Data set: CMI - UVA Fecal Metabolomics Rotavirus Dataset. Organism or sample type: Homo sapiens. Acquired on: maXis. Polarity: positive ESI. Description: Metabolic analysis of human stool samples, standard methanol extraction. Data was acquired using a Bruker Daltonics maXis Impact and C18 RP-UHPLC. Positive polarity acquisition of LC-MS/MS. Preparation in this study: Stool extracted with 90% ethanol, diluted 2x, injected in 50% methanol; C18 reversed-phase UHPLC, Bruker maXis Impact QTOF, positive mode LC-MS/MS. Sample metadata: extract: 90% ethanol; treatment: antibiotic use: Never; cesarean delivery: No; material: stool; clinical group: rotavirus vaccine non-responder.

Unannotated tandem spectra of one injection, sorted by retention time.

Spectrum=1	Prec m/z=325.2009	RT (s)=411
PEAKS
{"mz": 115.964, "int": 14.84}
{"mz": 137.095, "int": 13.87}
{"mz": 139.080, "int": 10.97}
{"mz": 149.135, "int": 14.51}
{"mz": 151.983, "int": 12.59}
{"mz": 220.875, "int": 21.94}
{"mz": 227.062, "int": 12.59}
{"mz": 238.870, "int": 14.20}
{"mz": 261.892, "int": 35.16}
{"mz": 263.894, "int": 11.29}
{"mz": 265.244, "int": 14.51}
{"mz": 323.152, "int": 17.74}
{"mz": 323.254, "int": 24.84}
{"mz": 325.202, "int": 100.00}

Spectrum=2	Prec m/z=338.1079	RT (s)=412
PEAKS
{"mz": 140.985, "int": 59.10}
{"mz": 143.000, "int": 39.03}
{"mz": 150.981, "int": 31.82}
{"mz": 171.032, "int": 31.44}
{"mz": 184.992, "int": 55.67}
{"mz": 185.013, "int": 32.96}
{"mz": 189.007, "int": 100.00}
{"mz": 190.999, "int": 30.30}
{"mz": 213.045, "int": 35.22}
{"mz": 215.030, "int": 29.18}
{"mz": 227.054, "int": 34.48}
{"mz": 267.092, "int": 38.63}
{"mz": 335.148, "int": 55.67}
{"mz": 338.109, "int": 61.35}

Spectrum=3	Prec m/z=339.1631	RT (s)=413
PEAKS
{"mz": 131.000, "int": 18.77}
{"mz": 132.998, "int": 16.53}
{"mz": 140.981, "int": 12.02}
{"mz": 157.017, "int": 10.08}
{"mz": 169.016, "int": 13.53}
{"mz": 174.993, "int": 17.70}
{"mz": 185.011, "int": 10.62}
{"mz": 189.008, "int": 11.37}
{"mz": 199.033, "int": 9.77}
{"mz": 213.024, "int": 9.87}
{"mz": 239.059, "int": 17.92}
{"mz": 337.106, "int": 100.00}
{"mz": 337.171, "int": 34.67}
{"mz": 337.198, "int": 16.85}

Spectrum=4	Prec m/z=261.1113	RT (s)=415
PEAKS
{"mz": 81.070, "int": 14.83}
{"mz": 115.119, "int": 10.47}
{"mz": 121.104, "int": 15.11}
{"mz": 133.099, "int": 10.47}
{"mz": 147.117, "int": 10.17}
{"mz": 151.007, "int": 8.14}
{"mz": 165.166, "int": 8.72}
{"mz": 194.013, "int": 9.59}
{"mz": 205.087, "int": 8.72}
{"mz": 205.212, "int": 10.17}
{"mz": 220.884, "int": 9.88}
{"mz": 221.015, "int": 10.75}
{"mz": 224.881, "int": 12.79}
{"mz": 261.113, "int": 100.00}

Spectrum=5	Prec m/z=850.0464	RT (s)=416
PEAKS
{"mz": 127.117, "int": 8.91}
{"mz": 153.096, "int": 8.53}
{"mz": 189.037, "int": 10.58}
{"mz": 246.922, "int": 10.02}
{"mz": 298.133, "int": 8.53}
{"mz": 339.946, "int": 8.72}
{"mz": 439.261, "int": 8.72}
{"mz": 465.709, "int": 9.28}
{"mz": 675.983, "int": 10.58}
{"mz": 736.485, "int": 9.46}
{"mz": 807.891, "int": 8.53}
{"mz": 808.006, "int": 100.00}
{"mz": 809.006, "int": 15.77}
{"mz": 809.041, "int": 10.94}

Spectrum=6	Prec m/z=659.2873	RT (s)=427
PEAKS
{"mz": 81.031, "int": 6.86}
{"mz": 98.036, "int": 6.56}
{"mz": 133.082, "int": 6.86}
{"mz": 141.096, "int": 7.78}
{"mz": 195.159, "int": 6.56}
{"mz": 252.084, "int": 8.23}
{"mz": 267.176, "int": 6.56}
{"mz": 367.174, "int": 7.32}
{"mz": 468.013, "int": 6.71}
{"mz": 468.288, "int": 6.71}
{"mz": 609.328, "int": 6.86}
{"mz": 639.302, "int": 9.45}
{"mz": 657.461, "int": 6.86}
{"mz": 659.292, "int": 100.00}

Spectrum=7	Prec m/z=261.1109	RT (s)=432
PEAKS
{"mz": 76.935, "int": 8.88}
{"mz": 97.064, "int": 9.87}
{"mz": 122.075, "int": 12.17}
{"mz": 133.972, "int": 10.86}
{"mz": 163.147, "int": 7.89}
{"mz": 174.989, "int": 16.44}
{"mz": 201.124, "int": 8.22}
{"mz": 202.867, "int": 8.88}
{"mz": 203.884, "int": 16.11}
{"mz": 208.889, "int": 7.89}
{"mz": 212.878, "int": 11.84}
{"mz": 235.921, "int": 11.51}
{"mz": 251.910, "int": 12.17}
{"mz": 261.112, "int": 100.00}

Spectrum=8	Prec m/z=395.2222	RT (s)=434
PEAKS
{"mz": 131.000, "int": 17.87}
{"mz": 170.997, "int": 16.14}
{"mz": 173.013, "int": 15.86}
{"mz": 174.992, "int": 29.61}
{"mz": 189.004, "int": 13.01}
{"mz": 191.007, "int": 20.07}
{"mz": 209.082, "int": 12.19}
{"mz": 313.177, "int": 24.38}
{"mz": 331.180, "int": 30.62}
{"mz": 333.177, "int": 22.64}
{"mz": 349.192, "int": 39.04}
{"mz": 367.200, "int": 100.00}
{"mz": 368.206, "int": 12.74}
{"mz": 369.197, "int": 19.34}

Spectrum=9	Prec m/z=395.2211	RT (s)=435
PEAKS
{"mz": 116.985, "int": 17.30}
{"mz": 143.000, "int": 38.75}
{"mz": 174.994, "int": 25.05}
{"mz": 184.986, "int": 23.06}
{"mz": 191.017, "int": 16.39}
{"mz": 199.024, "int": 19.82}
{"mz": 209.088, "int": 23.78}
{"mz": 313.177, "int": 18.55}
{"mz": 331.181, "int": 51.17}
{"mz": 349.193, "int": 49.90}
{"mz": 350.197, "int": 25.22}
{"mz": 351.182, "int": 18.55}
{"mz": 367.202, "int": 100.00}
{"mz": 369.189, "int": 16.39}

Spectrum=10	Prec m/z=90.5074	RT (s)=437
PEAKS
{"mz": 86.947, "int": 83.89}
{"mz": 88.005, "int": 100.00}

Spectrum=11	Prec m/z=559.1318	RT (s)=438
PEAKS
{"mz": 77.039, "int": 5.56}
{"mz": 218.013, "int": 5.69}
{"mz": 225.044, "int": 6.70}
{"mz": 225.065, "int": 9.74}
{"mz": 226.063, "int": 6.07}
{"mz": 229.026, "int": 5.31}
{"mz": 349.210, "int": 7.97}
{"mz": 356.083, "int": 8.47}
{"mz": 357.072, "int": 12.51}
{"mz": 371.105, "int": 6.45}
{"mz": 373.099, "int": 6.70}
{"mz": 398.182, "int": 6.07}
{"mz": 557.394, "int": 5.44}
{"mz": 559.130, "int": 100.00}

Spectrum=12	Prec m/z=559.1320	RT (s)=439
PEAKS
{"mz": 144.078, "int": 2.84}
{"mz": 189.020, "int": 3.34}
{"mz": 207.030, "int": 3.91}
{"mz": 209.035, "int": 2.91}
{"mz": 210.006, "int": 3.48}
{"mz": 225.070, "int": 5.11}
{"mz": 227.041, "int": 4.54}
{"mz": 301.066, "int": 3.76}
{"mz": 312.217, "int": 3.12}
{"mz": 357.051, "int": 2.98}
{"mz": 373.101, "int": 5.82}
{"mz": 433.271, "int": 2.91}
{"mz": 496.661, "int": 3.48}
{"mz": 559.132, "int": 100.00}

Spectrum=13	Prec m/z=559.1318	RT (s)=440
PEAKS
{"mz": 117.097, "int": 4.25}
{"mz": 132.016, "int": 4.53}
{"mz": 141.081, "int": 4.16}
{"mz": 151.117, "int": 5.09}
{"mz": 187.076, "int": 4.81}
{"mz": 223.064, "int": 5.09}
{"mz": 285.014, "int": 7.40}
{"mz": 287.011, "int": 4.25}
{"mz": 301.057, "int": 6.11}
{"mz": 353.195, "int": 4.25}
{"mz": 357.075, "int": 11.75}
{"mz": 373.105, "int": 4.44}
{"mz": 557.383, "int": 5.64}
{"mz": 559.135, "int": 100.00}

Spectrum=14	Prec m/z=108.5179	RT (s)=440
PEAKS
{"mz": 79.000, "int": 23.80}
{"mz": 88.006, "int": 41.75}
{"mz": 89.004, "int": 13.18}
{"mz": 90.000, "int": 17.94}
{"mz": 97.011, "int": 100.00}
{"mz": 98.011, "int": 17.21}
{"mz": 106.017, "int": 35.16}

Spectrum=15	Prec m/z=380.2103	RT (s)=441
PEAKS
{"mz": 112.988, "int": 27.59}
{"mz": 116.983, "int": 36.69}
{"mz": 142.999, "int": 32.15}
{"mz": 153.021, "int": 32.47}
{"mz": 170.993, "int": 32.79}
{"mz": 185.014, "int": 29.22}
{"mz": 189.006, "int": 98.39}
{"mz": 191.001, "int": 48.05}
{"mz": 203.023, "int": 91.21}
{"mz": 205.019, "int": 42.85}
{"mz": 241.077, "int": 32.15}
{"mz": 339.183, "int": 81.84}
{"mz": 341.182, "int": 34.42}
{"mz": 357.196, "int": 100.00}

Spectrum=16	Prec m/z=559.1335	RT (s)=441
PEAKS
{"mz": 139.068, "int": 12.38}
{"mz": 217.118, "int": 14.86}
{"mz": 225.040, "int": 12.07}
{"mz": 284.031, "int": 15.48}
{"mz": 297.139, "int": 12.38}
{"mz": 299.879, "int": 13.00}
{"mz": 311.298, "int": 13.32}
{"mz": 313.275, "int": 33.74}
{"mz": 329.824, "int": 15.48}
{"mz": 357.082, "int": 13.00}
{"mz": 373.097, "int": 13.93}
{"mz": 501.339, "int": 16.72}
{"mz": 557.380, "int": 42.72}
{"mz": 559.135, "int": 100.00}

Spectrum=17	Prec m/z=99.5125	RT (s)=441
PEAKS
{"mz": 78.997, "int": 8.79}
{"mz": 79.996, "int": 3.68}
{"mz": 87.008, "int": 5.34}
{"mz": 88.004, "int": 49.54}
{"mz": 89.003, "int": 17.10}
{"mz": 92.946, "int": 4.04}
{"mz": 94.004, "int": 7.96}
{"mz": 96.008, "int": 3.92}
{"mz": 97.009, "int": 100.00}
{"mz": 97.984, "int": 4.63}
{"mz": 98.008, "int": 35.62}

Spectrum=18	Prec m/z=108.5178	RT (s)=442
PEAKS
{"mz": 79.001, "int": 50.68}
{"mz": 87.016, "int": 26.00}
{"mz": 88.005, "int": 100.00}
{"mz": 89.002, "int": 51.32}
{"mz": 93.004, "int": 28.00}
{"mz": 97.007, "int": 73.34}
{"mz": 98.016, "int": 81.35}
{"mz": 106.016, "int": 26.66}
{"mz": 107.015, "int": 18.66}

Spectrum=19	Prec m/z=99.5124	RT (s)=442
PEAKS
{"mz": 79.000, "int": 8.15}
{"mz": 84.945, "int": 4.28}
{"mz": 87.005, "int": 5.11}
{"mz": 88.004, "int": 60.79}
{"mz": 89.002, "int": 24.17}
{"mz": 97.009, "int": 100.00}
{"mz": 97.959, "int": 5.11}
{"mz": 98.008, "int": 22.51}

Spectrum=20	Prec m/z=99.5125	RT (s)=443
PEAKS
{"mz": 78.996, "int": 5.35}
{"mz": 79.997, "int": 8.07}
{"mz": 83.997, "int": 8.39}
{"mz": 84.994, "int": 4.40}
{"mz": 88.004, "int": 72.22}
{"mz": 89.002, "int": 7.23}
{"mz": 93.053, "int": 3.78}
{"mz": 97.010, "int": 100.00}
{"mz": 98.006, "int": 19.92}

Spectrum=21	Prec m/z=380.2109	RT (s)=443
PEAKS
{"mz": 131.002, "int": 70.75}
{"mz": 132.996, "int": 45.61}
{"mz": 140.985, "int": 47.36}
{"mz": 143.002, "int": 29.54}
{"mz": 168.982, "int": 33.03}
{"mz": 174.993, "int": 35.08}
{"mz": 185.011, "int": 60.25}
{"mz": 189.006, "int": 88.28}
{"mz": 191.003, "int": 37.13}
{"mz": 203.022, "int": 64.01}
{"mz": 217.038, "int": 43.29}
{"mz": 241.073, "int": 29.54}
{"mz": 339.180, "int": 42.41}
{"mz": 357.195, "int": 100.00}

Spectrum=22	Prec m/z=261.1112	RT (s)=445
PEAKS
{"mz": 115.963, "int": 19.65}
{"mz": 116.970, "int": 11.93}
{"mz": 152.971, "int": 17.54}
{"mz": 164.972, "int": 12.28}
{"mz": 174.860, "int": 11.93}
{"mz": 176.007, "int": 11.93}
{"mz": 202.872, "int": 16.49}
{"mz": 206.860, "int": 13.33}
{"mz": 211.880, "int": 11.93}
{"mz": 212.875, "int": 11.58}
{"mz": 218.101, "int": 15.09}
{"mz": 220.872, "int": 20.00}
{"mz": 222.155, "int": 13.33}
{"mz": 261.113, "int": 100.00}

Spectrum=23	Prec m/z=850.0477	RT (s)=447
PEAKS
{"mz": 212.918, "int": 6.92}
{"mz": 228.912, "int": 8.26}
{"mz": 236.957, "int": 7.12}
{"mz": 245.944, "int": 5.78}
{"mz": 246.925, "int": 5.68}
{"mz": 247.932, "int": 7.32}
{"mz": 543.955, "int": 8.26}
{"mz": 563.990, "int": 9.91}
{"mz": 675.970, "int": 7.95}
{"mz": 695.990, "int": 6.40}
{"mz": 808.003, "int": 100.00}
{"mz": 809.011, "int": 26.83}
{"mz": 810.016, "int": 7.43}
{"mz": 850.050, "int": 13.42}

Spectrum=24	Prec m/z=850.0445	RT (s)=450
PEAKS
{"mz": 164.960, "int": 7.75}
{"mz": 245.938, "int": 8.46}
{"mz": 247.937, "int": 10.01}
{"mz": 257.975, "int": 7.03}
{"mz": 329.979, "int": 6.20}
{"mz": 431.100, "int": 6.92}
{"mz": 451.967, "int": 8.11}
{"mz": 458.314, "int": 6.92}
{"mz": 543.967, "int": 7.15}
{"mz": 563.968, "int": 11.80}
{"mz": 655.964, "int": 9.30}
{"mz": 675.981, "int": 15.49}
{"mz": 808.004, "int": 100.00}
{"mz": 808.997, "int": 16.69}

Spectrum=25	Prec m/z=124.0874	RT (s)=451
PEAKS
{"mz": 97.954, "int": 7.64}
{"mz": 115.965, "int": 45.19}
{"mz": 116.973, "int": 21.59}
{"mz": 117.969, "int": 7.31}
{"mz": 124.086, "int": 100.00}

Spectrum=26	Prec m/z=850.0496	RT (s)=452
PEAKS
{"mz": 212.914, "int": 8.08}
{"mz": 225.933, "int": 7.68}
{"mz": 227.927, "int": 7.68}
{"mz": 228.909, "int": 9.67}
{"mz": 245.942, "int": 14.31}
{"mz": 246.927, "int": 15.89}
{"mz": 247.935, "int": 8.48}
{"mz": 299.930, "int": 14.70}
{"mz": 359.945, "int": 8.61}
{"mz": 563.960, "int": 8.08}
{"mz": 675.994, "int": 9.53}
{"mz": 808.004, "int": 100.00}
{"mz": 809.003, "int": 15.37}
{"mz": 809.995, "int": 12.45}

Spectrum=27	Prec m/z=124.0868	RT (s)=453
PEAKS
{"mz": 83.060, "int": 5.51}
{"mz": 116.973, "int": 38.99}
{"mz": 124.086, "int": 100.00}

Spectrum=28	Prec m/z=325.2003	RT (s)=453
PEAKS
{"mz": 93.072, "int": 20.87}
{"mz": 99.082, "int": 14.33}
{"mz": 115.964, "int": 12.15}
{"mz": 116.975, "int": 13.39}
{"mz": 176.978, "int": 14.01}
{"mz": 202.871, "int": 18.38}
{"mz": 220.868, "int": 17.14}
{"mz": 228.898, "int": 18.07}
{"mz": 238.878, "int": 15.58}
{"mz": 243.883, "int": 26.78}
{"mz": 261.892, "int": 31.15}
{"mz": 263.897, "int": 21.18}
{"mz": 279.908, "int": 54.20}
{"mz": 325.201, "int": 100.00}

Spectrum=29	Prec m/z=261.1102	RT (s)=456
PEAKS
{"mz": 84.055, "int": 57.13}
{"mz": 117.958, "int": 96.42}
{"mz": 143.964, "int": 40.46}
{"mz": 156.097, "int": 30.96}
{"mz": 156.888, "int": 42.87}
{"mz": 184.860, "int": 39.29}
{"mz": 187.987, "int": 38.09}
{"mz": 210.882, "int": 39.29}
{"mz": 220.077, "int": 33.33}
{"mz": 222.859, "int": 41.67}
{"mz": 227.900, "int": 40.46}
{"mz": 228.899, "int": 45.25}
{"mz": 232.870, "int": 45.25}
{"mz": 233.900, "int": 100.00}

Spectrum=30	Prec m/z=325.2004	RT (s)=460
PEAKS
{"mz": 116.970, "int": 22.08}
{"mz": 120.962, "int": 17.08}
{"mz": 146.975, "int": 22.91}
{"mz": 189.919, "int": 21.25}
{"mz": 210.890, "int": 26.25}
{"mz": 226.899, "int": 18.33}
{"mz": 231.865, "int": 17.50}
{"mz": 239.889, "int": 15.00}
{"mz": 243.897, "int": 32.91}
{"mz": 261.900, "int": 82.08}
{"mz": 263.898, "int": 41.67}
{"mz": 265.254, "int": 18.33}
{"mz": 280.325, "int": 20.00}
{"mz": 325.201, "int": 100.00}

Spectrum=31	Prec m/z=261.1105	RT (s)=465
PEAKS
{"mz": 115.965, "int": 16.30}
{"mz": 133.976, "int": 14.07}
{"mz": 140.995, "int": 11.85}
{"mz": 188.057, "int": 11.11}
{"mz": 192.877, "int": 20.37}
{"mz": 196.011, "int": 25.20}
{"mz": 233.902, "int": 23.71}
{"mz": 238.009, "int": 14.82}
{"mz": 240.876, "int": 11.85}
{"mz": 243.885, "int": 11.85}
{"mz": 251.910, "int": 18.52}
{"mz": 254.902, "int": 18.52}
{"mz": 258.164, "int": 13.71}
{"mz": 261.110, "int": 100.00}

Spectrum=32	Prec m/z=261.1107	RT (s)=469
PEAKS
{"mz": 100.955, "int": 18.96}
{"mz": 108.047, "int": 18.14}
{"mz": 116.974, "int": 12.90}
{"mz": 147.082, "int": 22.99}
{"mz": 167.108, "int": 16.93}
{"mz": 210.888, "int": 13.31}
{"mz": 230.861, "int": 12.90}
{"mz": 231.777, "int": 18.54}
{"mz": 231.909, "int": 18.14}
{"mz": 233.091, "int": 20.17}
{"mz": 233.896, "int": 12.90}
{"mz": 238.882, "int": 14.11}
{"mz": 243.888, "int": 16.93}
{"mz": 261.111, "int": 100.00}

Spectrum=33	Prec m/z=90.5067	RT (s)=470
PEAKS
{"mz": 78.928, "int": 8.81}
{"mz": 78.999, "int": 43.53}
{"mz": 83.999, "int": 18.65}
{"mz": 87.004, "int": 19.69}
{"mz": 88.004, "int": 100.00}

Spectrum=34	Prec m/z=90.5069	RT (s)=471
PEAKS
{"mz": 79.997, "int": 31.30}
{"mz": 88.006, "int": 100.00}
{"mz": 88.402, "int": 39.99}
{"mz": 88.508, "int": 33.91}

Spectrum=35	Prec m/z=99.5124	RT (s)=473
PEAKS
{"mz": 78.999, "int": 9.00}
{"mz": 79.998, "int": 3.33}
{"mz": 83.996, "int": 8.00}
{"mz": 84.989, "int": 5.67}
{"mz": 88.004, "int": 44.56}
{"mz": 89.003, "int": 3.78}
{"mz": 90.991, "int": 3.33}
{"mz": 93.966, "int": 4.56}
{"mz": 97.009, "int": 100.00}
{"mz": 98.005, "int": 18.12}

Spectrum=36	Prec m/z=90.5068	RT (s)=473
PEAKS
{"mz": 88.006, "int": 92.19}
{"mz": 89.000, "int": 100.00}

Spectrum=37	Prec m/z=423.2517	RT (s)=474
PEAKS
{"mz": 126.966, "int": 33.59}
{"mz": 141.002, "int": 25.10}
{"mz": 142.994, "int": 23.89}
{"mz": 153.001, "int": 29.57}
{"mz": 167.007, "int": 25.51}
{"mz": 170.996, "int": 31.98}
{"mz": 176.992, "int": 29.15}
{"mz": 189.008, "int": 24.69}
{"mz": 199.004, "int": 33.20}
{"mz": 341.205, "int": 27.93}
{"mz": 359.215, "int": 65.58}
{"mz": 377.219, "int": 63.96}
{"mz": 395.230, "int": 100.00}
{"mz": 396.239, "int": 24.29}

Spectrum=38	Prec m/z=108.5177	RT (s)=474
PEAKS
{"mz": 74.997, "int": 17.08}
{"mz": 79.002, "int": 25.37}
{"mz": 88.005, "int": 100.00}
{"mz": 89.002, "int": 20.00}
{"mz": 89.909, "int": 21.46}
{"mz": 97.012, "int": 68.31}
{"mz": 98.012, "int": 19.02}

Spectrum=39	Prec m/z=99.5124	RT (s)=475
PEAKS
{"mz": 78.999, "int": 15.03}
{"mz": 88.004, "int": 31.52}
{"mz": 89.001, "int": 5.35}
{"mz": 97.010, "int": 100.00}
{"mz": 98.008, "int": 15.88}

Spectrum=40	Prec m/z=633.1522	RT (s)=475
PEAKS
{"mz": 167.056, "int": 9.41}
{"mz": 208.027, "int": 7.41}
{"mz": 223.016, "int": 7.25}
{"mz": 223.060, "int": 11.11}
{"mz": 226.041, "int": 9.41}
{"mz": 233.190, "int": 7.25}
{"mz": 267.025, "int": 8.18}
{"mz": 267.999, "int": 6.95}
{"mz": 285.011, "int": 10.34}
{"mz": 319.043, "int": 8.18}
{"mz": 357.077, "int": 13.43}
{"mz": 373.101, "int": 11.11}
{"mz": 380.734, "int": 9.26}
{"mz": 633.147, "int": 100.00}

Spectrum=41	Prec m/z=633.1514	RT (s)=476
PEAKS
{"mz": 167.061, "int": 3.68}
{"mz": 191.006, "int": 3.26}
{"mz": 223.063, "int": 7.37}
{"mz": 225.058, "int": 3.87}
{"mz": 264.276, "int": 5.34}
{"mz": 265.018, "int": 3.54}
{"mz": 299.068, "int": 3.87}
{"mz": 300.070, "int": 3.31}
{"mz": 355.063, "int": 4.53}
{"mz": 371.102, "int": 3.78}
{"mz": 372.112, "int": 5.39}
{"mz": 373.105, "int": 8.26}
{"mz": 374.103, "int": 4.82}
{"mz": 633.154, "int": 100.00}

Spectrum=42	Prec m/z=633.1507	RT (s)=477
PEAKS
{"mz": 151.039, "int": 2.60}
{"mz": 167.058, "int": 3.44}
{"mz": 191.005, "int": 3.61}
{"mz": 225.043, "int": 5.79}
{"mz": 227.039, "int": 3.40}
{"mz": 287.012, "int": 2.94}
{"mz": 301.068, "int": 4.28}
{"mz": 355.077, "int": 3.31}
{"mz": 356.086, "int": 3.19}
{"mz": 357.067, "int": 3.86}
{"mz": 372.103, "int": 3.65}
{"mz": 373.106, "int": 5.41}
{"mz": 374.086, "int": 3.40}
{"mz": 633.152, "int": 100.00}

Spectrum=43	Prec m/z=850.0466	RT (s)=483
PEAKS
{"mz": 175.988, "int": 6.14}
{"mz": 227.926, "int": 6.94}
{"mz": 232.924, "int": 4.83}
{"mz": 245.944, "int": 10.26}
{"mz": 246.925, "int": 5.73}
{"mz": 299.926, "int": 5.13}
{"mz": 425.313, "int": 4.93}
{"mz": 523.943, "int": 6.04}
{"mz": 675.984, "int": 9.66}
{"mz": 808.001, "int": 100.00}
{"mz": 808.979, "int": 15.99}
{"mz": 809.011, "int": 17.10}
{"mz": 810.001, "int": 9.45}
{"mz": 850.047, "int": 13.99}

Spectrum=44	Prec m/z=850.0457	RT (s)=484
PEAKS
{"mz": 81.073, "int": 6.62}
{"mz": 99.044, "int": 7.21}
{"mz": 153.977, "int": 6.91}
{"mz": 165.942, "int": 9.12}
{"mz": 227.925, "int": 9.12}
{"mz": 247.940, "int": 10.30}
{"mz": 441.320, "int": 7.94}
{"mz": 563.964, "int": 7.06}
{"mz": 635.946, "int": 8.38}
{"mz": 640.583, "int": 6.91}
{"mz": 675.984, "int": 10.00}
{"mz": 808.003, "int": 100.00}
{"mz": 809.011, "int": 28.98}
{"mz": 850.036, "int": 11.32}

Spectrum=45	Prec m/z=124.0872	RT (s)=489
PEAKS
{"mz": 77.038, "int": 6.93}
{"mz": 83.059, "int": 6.27}
{"mz": 84.056, "int": 6.43}
{"mz": 94.066, "int": 2.80}
{"mz": 111.942, "int": 3.96}
{"mz": 115.967, "int": 5.11}
{"mz": 116.970, "int": 10.06}
{"mz": 124.086, "int": 100.00}

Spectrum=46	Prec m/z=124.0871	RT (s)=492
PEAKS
{"mz": 79.053, "int": 5.73}
{"mz": 108.061, "int": 6.30}
{"mz": 115.967, "int": 18.32}
{"mz": 116.974, "int": 9.16}
{"mz": 124.090, "int": 100.00}

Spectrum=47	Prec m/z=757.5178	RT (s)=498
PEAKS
{"mz": 81.033, "int": 4.47}
{"mz": 117.093, "int": 5.61}
{"mz": 133.084, "int": 4.16}
{"mz": 153.091, "int": 3.95}
{"mz": 175.128, "int": 4.16}
{"mz": 184.055, "int": 5.20}
{"mz": 184.076, "int": 9.05}
{"mz": 367.223, "int": 4.99}
{"mz": 503.333, "int": 4.37}
{"mz": 639.463, "int": 5.09}
{"mz": 679.460, "int": 5.30}
{"mz": 719.472, "int": 4.57}
{"mz": 731.102, "int": 6.65}
{"mz": 757.515, "int": 100.00}

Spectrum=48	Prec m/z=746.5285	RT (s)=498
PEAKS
{"mz": 81.030, "int": 68.16}
{"mz": 99.079, "int": 26.90}
{"mz": 117.091, "int": 100.00}
{"mz": 157.104, "int": 97.75}
{"mz": 175.137, "int": 26.66}
{"mz": 186.126, "int": 81.49}
{"mz": 233.180, "int": 38.28}
{"mz": 331.210, "int": 29.64}
{"mz": 389.250, "int": 52.10}
{"mz": 447.290, "int": 71.09}
{"mz": 505.338, "int": 32.59}
{"mz": 563.384, "int": 54.05}
{"mz": 621.425, "int": 39.01}
{"mz": 744.847, "int": 28.39}

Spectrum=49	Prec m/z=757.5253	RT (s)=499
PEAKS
{"mz": 115.078, "int": 5.16}
{"mz": 117.090, "int": 4.38}
{"mz": 118.104, "int": 5.36}
{"mz": 124.084, "int": 5.94}
{"mz": 157.104, "int": 4.09}
{"mz": 175.134, "int": 10.42}
{"mz": 254.135, "int": 3.51}
{"mz": 313.216, "int": 5.84}
{"mz": 371.221, "int": 4.77}
{"mz": 389.252, "int": 3.60}
{"mz": 496.343, "int": 5.55}
{"mz": 680.484, "int": 3.89}
{"mz": 715.530, "int": 3.89}
{"mz": 757.517, "int": 100.00}

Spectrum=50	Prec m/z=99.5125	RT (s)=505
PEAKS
{"mz": 78.999, "int": 43.07}
{"mz": 79.993, "int": 9.72}
{"mz": 83.999, "int": 14.44}
{"mz": 88.004, "int": 53.91}
{"mz": 89.949, "int": 6.39}
{"mz": 97.009, "int": 100.00}
{"mz": 97.110, "int": 5.83}
{"mz": 98.007, "int": 32.50}

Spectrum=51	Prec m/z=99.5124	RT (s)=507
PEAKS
{"mz": 76.933, "int": 5.51}
{"mz": 80.939, "int": 3.46}
{"mz": 83.996, "int": 5.83}
{"mz": 88.005, "int": 27.56}
{"mz": 89.003, "int": 20.15}
{"mz": 93.058, "int": 5.67}
{"mz": 97.010, "int": 100.00}
{"mz": 98.001, "int": 15.91}
{"mz": 98.012, "int": 15.59}

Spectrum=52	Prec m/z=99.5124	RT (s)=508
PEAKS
{"mz": 78.997, "int": 4.45}
{"mz": 88.005, "int": 55.47}
{"mz": 89.004, "int": 7.63}
{"mz": 97.009, "int": 100.00}
{"mz": 98.009, "int": 19.71}

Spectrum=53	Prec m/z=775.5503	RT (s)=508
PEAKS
{"mz": 81.031, "int": 47.85}
{"mz": 99.081, "int": 59.96}
{"mz": 117.091, "int": 52.88}
{"mz": 157.105, "int": 57.67}
{"mz": 175.134, "int": 67.77}
{"mz": 186.126, "int": 100.00}
{"mz": 215.146, "int": 31.74}
{"mz": 244.168, "int": 42.82}
{"mz": 389.247, "int": 44.58}
{"mz": 447.294, "int": 87.16}
{"mz": 505.338, "int": 40.80}
{"mz": 563.385, "int": 51.12}
{"mz": 621.420, "int": 35.77}
{"mz": 693.992, "int": 98.49}

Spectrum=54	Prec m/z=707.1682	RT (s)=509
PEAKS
{"mz": 162.912, "int": 5.84}
{"mz": 189.981, "int": 5.22}
{"mz": 225.045, "int": 11.30}
{"mz": 264.128, "int": 5.47}
{"mz": 265.017, "int": 6.09}
{"mz": 286.015, "int": 5.59}
{"mz": 301.061, "int": 11.68}
{"mz": 342.028, "int": 6.34}
{"mz": 357.067, "int": 12.30}
{"mz": 391.727, "int": 5.09}
{"mz": 397.109, "int": 6.34}
{"mz": 410.091, "int": 5.22}
{"mz": 686.794, "int": 10.93}
{"mz": 707.168, "int": 100.00}

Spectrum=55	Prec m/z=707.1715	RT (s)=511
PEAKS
{"mz": 91.058, "int": 10.55}
{"mz": 171.105, "int": 6.18}
{"mz": 209.010, "int": 7.08}
{"mz": 224.071, "int": 10.55}
{"mz": 225.040, "int": 6.82}
{"mz": 228.021, "int": 7.08}
{"mz": 298.282, "int": 6.43}
{"mz": 299.062, "int": 14.03}
{"mz": 337.109, "int": 6.18}
{"mz": 356.066, "int": 6.30}
{"mz": 358.067, "int": 6.30}
{"mz": 371.092, "int": 7.85}
{"mz": 372.105, "int": 16.48}
{"mz": 707.173, "int": 100.00}

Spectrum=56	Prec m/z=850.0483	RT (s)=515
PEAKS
{"mz": 144.956, "int": 4.78}
{"mz": 155.979, "int": 4.44}
{"mz": 225.931, "int": 6.06}
{"mz": 227.929, "int": 6.06}
{"mz": 229.926, "int": 4.51}
{"mz": 234.963, "int": 5.05}
{"mz": 245.936, "int": 7.34}
{"mz": 246.922, "int": 6.19}
{"mz": 254.974, "int": 4.37}
{"mz": 299.935, "int": 6.80}
{"mz": 675.988, "int": 9.63}
{"mz": 808.000, "int": 100.00}
{"mz": 808.998, "int": 12.65}
{"mz": 850.047, "int": 17.63}

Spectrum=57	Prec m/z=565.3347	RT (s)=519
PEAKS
{"mz": 118.043, "int": 4.96}
{"mz": 131.073, "int": 4.85}
{"mz": 155.036, "int": 4.85}
{"mz": 263.239, "int": 8.38}
{"mz": 282.247, "int": 6.06}
{"mz": 282.281, "int": 5.07}
{"mz": 283.272, "int": 5.40}
{"mz": 299.303, "int": 13.45}
{"mz": 310.313, "int": 32.52}
{"mz": 328.339, "int": 6.73}
{"mz": 337.105, "int": 4.96}
{"mz": 371.748, "int": 6.29}
{"mz": 462.822, "int": 5.29}
{"mz": 565.337, "int": 100.00}

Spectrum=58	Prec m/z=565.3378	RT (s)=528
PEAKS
{"mz": 191.181, "int": 6.52}
{"mz": 263.235, "int": 8.01}
{"mz": 281.304, "int": 7.21}
{"mz": 282.293, "int": 9.95}
{"mz": 283.288, "int": 11.21}
{"mz": 299.307, "int": 5.83}
{"mz": 310.315, "int": 7.55}
{"mz": 311.297, "int": 5.95}
{"mz": 315.137, "int": 5.95}
{"mz": 337.107, "int": 7.09}
{"mz": 338.904, "int": 7.21}
{"mz": 536.200, "int": 6.75}
{"mz": 563.393, "int": 6.29}
{"mz": 565.332, "int": 100.00}

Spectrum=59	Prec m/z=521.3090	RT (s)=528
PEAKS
{"mz": 103.038, "int": 6.99}
{"mz": 155.035, "int": 9.61}
{"mz": 178.976, "int": 7.52}
{"mz": 181.021, "int": 7.52}
{"mz": 190.921, "int": 7.34}
{"mz": 194.027, "int": 8.22}
{"mz": 225.038, "int": 9.27}
{"mz": 236.159, "int": 10.84}
{"mz": 237.108, "int": 15.91}
{"mz": 261.048, "int": 8.74}
{"mz": 299.063, "int": 18.88}
{"mz": 323.003, "int": 7.17}
{"mz": 426.931, "int": 7.87}
{"mz": 521.310, "int": 100.00}

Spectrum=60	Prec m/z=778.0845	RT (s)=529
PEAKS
{"mz": 99.080, "int": 25.76}
{"mz": 108.074, "int": 12.37}
{"mz": 115.078, "int": 28.03}
{"mz": 117.092, "int": 28.03}
{"mz": 125.990, "int": 15.91}
{"mz": 190.904, "int": 16.16}
{"mz": 199.125, "int": 15.91}
{"mz": 225.040, "int": 12.12}
{"mz": 380.247, "int": 17.18}
{"mz": 621.409, "int": 14.39}
{"mz": 650.126, "int": 13.64}
{"mz": 693.993, "int": 100.00}
{"mz": 736.042, "int": 17.93}
{"mz": 774.566, "int": 17.93}
